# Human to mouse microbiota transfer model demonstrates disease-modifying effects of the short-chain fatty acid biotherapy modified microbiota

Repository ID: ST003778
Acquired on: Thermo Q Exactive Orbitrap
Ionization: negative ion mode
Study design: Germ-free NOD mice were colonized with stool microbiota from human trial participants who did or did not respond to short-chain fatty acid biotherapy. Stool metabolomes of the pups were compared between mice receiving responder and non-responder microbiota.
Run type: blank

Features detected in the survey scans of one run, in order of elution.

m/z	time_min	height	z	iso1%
134.973	12.53	1.1e5	-	-
758.759	12.53	9.1e4	-	-
166.983	12.53	8.8e4	-	-
508.836	12.53	8.0e4	-	-
235.170	12.53	7.8e4	-	-
648.115	12.53	7.8e4	-	-
417.974	12.53	5.4e4	-	-
122.958	12.55	1.2e5	-	-
610.823	12.55	1.1e5	-	-
312.011	12.55	1.1e5	-	-
202.953	12.55	8.5e4	-	-
944.018	12.55	7.7e4	-	-
769.766	12.55	7.1e4	-	-
146.986	12.55	4.8e4	-	-
362.891	12.55	4.7e4	-	-
100.972	12.56	1.6e5	-	-
420.877	12.56	8.8e4	-	-
473.310	12.58	8.6e4	-	-
188.916	12.58	8.4e4	-	-
792.241	12.58	8.0e4	-	-
87.045	12.58	5.9e4	-	-
122.976	12.59	1.3e5	-	-
873.376	12.59	1.2e5	-	-
789.734	12.59	6.8e4	-	-
250.145	12.59	5.4e4	-	-
235.121	12.59	5.3e4	-	-
182.923	12.61	1.5e5	-	-
122.952	12.61	1.4e5	-	-
707.766	12.61	1.4e5	-	-
855.721	12.61	1.3e5	-	-
314.918	12.61	8.2e4	-	-
228.205	12.61	7.0e4	-	-
931.189	12.61	6.4e4	-	-
92.065	12.61	4.4e4	-	-
188.925	12.62	1.2e5	-	-
694.807	12.62	8.9e4	-	-
160.062	12.62	6.9e4	-	-
630.832	12.62	6.7e4	-	-
702.789	12.62	6.1e4	-	-
522.806	12.62	4.1e4	-	-
780.754	12.64	1.4e5	-	-
177.092	12.64	1.2e5	-	-
972.677	12.64	6.3e4	-	-
87.009	12.64	4.6e4	-	-
601.803	12.65	1.6e5	-	-
124.972	12.65	1.4e5	-	-
125.024	12.65	7.8e4	-	-
171.139	12.65	7.1e4	-	-
606.779	12.65	6.8e4	-	-
874.697	12.65	6.7e4	-	-
628.770	12.65	5.3e4	-	-
377.983	12.67	1.1e5	-	-
420.867	12.67	9.3e4	-	-
641.823	12.67	8.3e4	-	-
184.061	12.67	8.0e4	-	-
128.980	12.67	6.1e4	-	-
157.087	12.67	5.4e4	-	-
1098.646	12.69	1.3e5	-	-
122.976	12.69	1.3e5	-	-
256.927	12.69	1.1e5	-	-
826.727	12.69	8.1e4	-	-
166.972	12.69	6.9e4	-	-
939.697	12.69	6.6e4	-	-
126.905	12.70	9.6e4	-	-
767.739	12.70	7.5e4	-	-
142.931	12.70	5.5e4	-	-
296.907	12.72	1.4e5	-	-
122.957	12.72	1.1e5	-	-
864.728	12.72	8.8e4	-	-
91.040	12.72	6.8e4	-	-
325.903	12.73	8.3e4	-	-
143.035	12.73	7.6e4	-	-
125.035	12.73	3.9e4	-	-
840.699	12.75	7.2e4	-	-
402.872	12.76	1.6e5	-	-
196.936	12.76	1.1e5	-	-
714.813	12.76	8.5e4	-	-
548.820	12.76	8.5e4	-	-
120.949	12.76	3.8e4	-	-
129.019	12.78	9.9e4	-	-
295.405	12.78	7.6e4	-	-
871.372	12.78	4.6e4	-	-
119.050	12.78	4.2e4	-	-
833.737	12.79	1.2e5	-	-
838.055	12.79	1.1e5	-	-
1003.666	12.79	9.0e4	-	-
640.784	12.79	6.6e4	-	-
456.834	12.79	5.8e4	-	-
156.936	12.79	5.5e4	-	-
146.986	12.79	4.9e4	-	-
516.332	12.79	4.4e4	-	-
545.812	12.79	4.2e4	-	-
158.989	12.79	3.9e4	-	-
286.890	12.83	1.3e5	-	-
788.732	12.83	9.1e4	-	-
515.850	12.83	8.6e4	-	-
841.721	12.83	8.5e4	-	-
504.859	12.83	7.7e4	-	-
895.362	12.83	6.6e4	-	-
200.933	12.83	4.7e4	-	-
